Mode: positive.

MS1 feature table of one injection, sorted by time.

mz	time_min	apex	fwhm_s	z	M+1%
988.343	3.85	2.5e1	4	-	-
318.040	3.85	2.3e1	5	-	-
634.077	3.86	6.5e1	7	-	-
338.557	3.86	3.5e1	4	-	-
619.112	3.86	3.2e1	3	-	-
186.958	3.86	1.4e1	3	-	-
302.215	3.86	2.8e1	4	-	-
1710.478	3.88	6.3e1	2	-	-
1183.245	3.88	4.3e1	2	-	-
1763.397	3.88	1.9e1	2	-	-
1146.329	3.89	6.9e1	3	-	-
1176.340	3.91	2.4e1	3	-	-
757.214	3.92	2.2e1	2	-	-
1885.383	3.92	2.6e1	3	-	-
649.120	3.92	2.3e1	4	-	-
448.117	3.92	1.8e1	4	-	-
611.755	3.93	5.8e1	3	-	-
628.183	3.93	2.2e1	3	-	-
447.099	3.94	4.0e1	4	-	-
610.593	3.94	2.6e1	3	-	-
634.150	3.94	2.2e1	3	-	-
179.073	3.96	2.6e1	4	-	-
332.222	3.96	2.4e1	4	-	-
177.063	3.97	2.8e1	7	-	-
112.013	3.97	1.4e1	6	-	-
341.142	3.98	2.0e1	3	-	-
635.302	3.99	2.0e1	4	-	-
128.954	4.00	3.2e1	12	-	-
632.311	4.01	2.9e1	3	-	-
186.961	4.01	2.6e1	8	-	-
592.265	4.02	4.5e1	3	-	-
442.133	4.02	4.1e1	2	-	-
111.024	4.03	2.8e1	6	-	-
127.080	4.03	5.6e1	2	-	-
155.075	4.03	3.4e1	4	-	-
618.070	4.04	6.5e1	5	-	-
416.236	4.04	3.2e1	4	-	-
452.238	4.05	5.2e1	4	-	-
1748.414	4.05	3.7e1	3	-	-
330.558	4.05	2.4e1	3	-	-
597.154	4.05	1.5e1	3	-	-
1746.400	4.06	6.2e1	3	-	-
1151.306	4.06	5.1e1	3	-	-
565.518	4.07	5.9e1	4	-	-
603.114	4.07	2.2e1	7	-	-
478.578	4.08	2.1e1	3	-	-
434.028	4.09	6.2e1	4	-	-
293.071	4.10	5.7e1	3	-	-
322.183	4.12	7.5e1	4	-	-
169.052	4.12	2.2e1	3	-	-
596.171	4.12	1.4e1	3	-	-
581.151	4.13	5.5e1	9	-	-
177.055	4.14	1.6e1	5	-	-
691.665	4.14	3.9e1	2	-	-
580.160	4.14	1.4e1	4	-	-
619.091	4.15	4.6e1	5	-	-
1151.298	4.15	3.2e1	3	-	-
1182.246	4.16	7.5e1	4	-	-
1694.479	4.16	7.3e1	3	-	-
592.122	4.16	6.8e1	3	-	-
618.080	4.16	6.5e1	4	-	-
566.524	4.16	4.8e1	3	-	-
773.201	4.16	3.2e1	3	-	-
1185.245	4.16	3.0e1	3	-	-
141.058	4.16	2.4e1	3	-	-
330.558	4.16	1.7e1	4	-	-
603.121	4.17	4.0e1	6	-	-
591.616	4.17	3.6e1	4	-	-
957.155	4.17	2.6e1	4	-	-
1746.363	4.17	1.6e1	5	-	-
302.157	4.17	1.5e1	6	-	-
310.043	4.18	1.9e1	4	-	-
970.222	4.19	2.6e1	3	-	-
102.094	4.19	1.8e1	6	-	-
1159.340	4.21	3.6e1	3	-	-
340.081	4.21	3.1e1	3	-	-
1183.257	4.21	2.2e1	3	-	-
692.381	4.21	1.4e1	4	-	-
177.057	4.22	2.3e1	3	-	-
330.243	4.23	4.9e1	2	-	-
389.177	4.23	1.8e1	6	-	-
757.231	4.24	5.0e1	3	-	-
758.216	4.24	1.7e1	3	-	-
186.963	4.25	2.3e1	5	-	-
237.193	4.25	6.6e1	3	-	-
332.120	4.25	5.1e1	3	-	-
168.068	4.26	5.0e1	3	-	-
595.762	4.28	5.8e1	4	-	-
617.157	4.29	6.9e1	4	-	-
1245.269	4.29	6.0e1	3	-	-
1189.344	4.29	5.1e1	3	1	66
435.136	4.29	3.8e1	3	-	-
529.061	4.29	3.6e1	3	-	-
533.161	4.29	1.6e1	4	-	-
650.104	4.30	4.7e1	4	-	-
1060.526	4.30	4.7e1	3	-	-
918.390	4.30	2.5e1	4	1	52
1212.303	4.30	2.3e1	4	-	-
646.089	4.30	1.4e1	4	-	-
633.131	4.30	4.2e1	5	-	-
